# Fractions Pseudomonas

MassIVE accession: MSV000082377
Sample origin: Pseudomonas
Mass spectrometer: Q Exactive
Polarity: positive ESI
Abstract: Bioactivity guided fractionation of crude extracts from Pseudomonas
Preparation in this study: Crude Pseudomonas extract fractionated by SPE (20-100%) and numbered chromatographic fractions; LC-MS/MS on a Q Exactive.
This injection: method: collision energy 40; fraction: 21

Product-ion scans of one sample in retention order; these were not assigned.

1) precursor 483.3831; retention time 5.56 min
'313.179': 6
'314.182': 8
'323.199': 4
'324.204': 9
'339.231': 7
'340.235': 15
'341.211': 19
'342.214': 46
'356.230': 5
'367.263': 8
'368.266': 24
'383.258': 29
'384.261': 100
'385.273': 20
'386.277': 64

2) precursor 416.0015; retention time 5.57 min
'120.044': 2
'259.998': 15
'261.995': 2
'295.969': 2
'296.963': 30
'416.002': 100

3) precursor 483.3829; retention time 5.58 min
'340.237': 5
'341.241': 5
'342.213': 25
'343.218': 34
'368.267': 6
'369.269': 25
'384.262': 48
'385.265': 100
'386.276': 28
'387.279': 58

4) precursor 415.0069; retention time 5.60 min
'120.044': 1
'258.000': 3
'259.004': 5
'259.997': 4
'261.001': 6
'294.966': 13
'295.969': 24
'387.013': 2
'415.007': 100

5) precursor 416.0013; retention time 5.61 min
'120.044': 2
'259.998': 17
'261.992': 2
'296.963': 32
'416.001': 100

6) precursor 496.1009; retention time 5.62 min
'100.854': 2
'137.005': 2
'141.962': 2
'248.151': 2
'262.056': 2
'277.899': 2
'289.018': 3
'292.970': 3
'389.038': 4
'390.046': 3
'404.061': 8
'412.006': 5
'424.005': 16
'425.015': 25
'496.100': 100

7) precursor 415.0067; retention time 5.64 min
'120.044': 2
'258.001': 4
'259.004': 6
'259.997': 4
'261.001': 8
'294.967': 11
'295.970': 21
'387.011': 1
'415.007': 100

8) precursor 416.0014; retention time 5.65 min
'120.044': 2
'258.990': 2
'259.998': 18
'261.993': 2
'295.972': 2
'296.963': 33
'416.002': 100

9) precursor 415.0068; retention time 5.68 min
'120.044': 2
'258.000': 3
'259.004': 5
'259.998': 4
'261.001': 6
'294.966': 11
'295.969': 20
'378.041': 1
'387.012': 1
'415.007': 100

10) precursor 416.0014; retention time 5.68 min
'120.044': 2
'258.990': 2
'259.998': 17
'261.994': 2
'295.968': 2
'296.963': 34
'388.007': 2
'416.002': 100

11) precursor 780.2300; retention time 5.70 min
'91.057': 100
'93.054': 16
'167.055': 16
'169.053': 5
'223.064': 5
'225.043': 16
'226.044': 5
'227.041': 7
'285.009': 18
'286.009': 6
'287.006': 23
'288.008': 5
'299.060': 21
'300.061': 7
'301.058': 29
'302.057': 4
'305.020': 4
'358.067': 7
'359.030': 7
'360.030': 4
'361.026': 7
'362.027': 6

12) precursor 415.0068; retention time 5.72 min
'120.044': 2
'258.000': 3
'259.005': 7
'259.998': 4
'261.001': 7
'294.967': 12
'295.970': 22
'387.012': 1
'415.007': 100
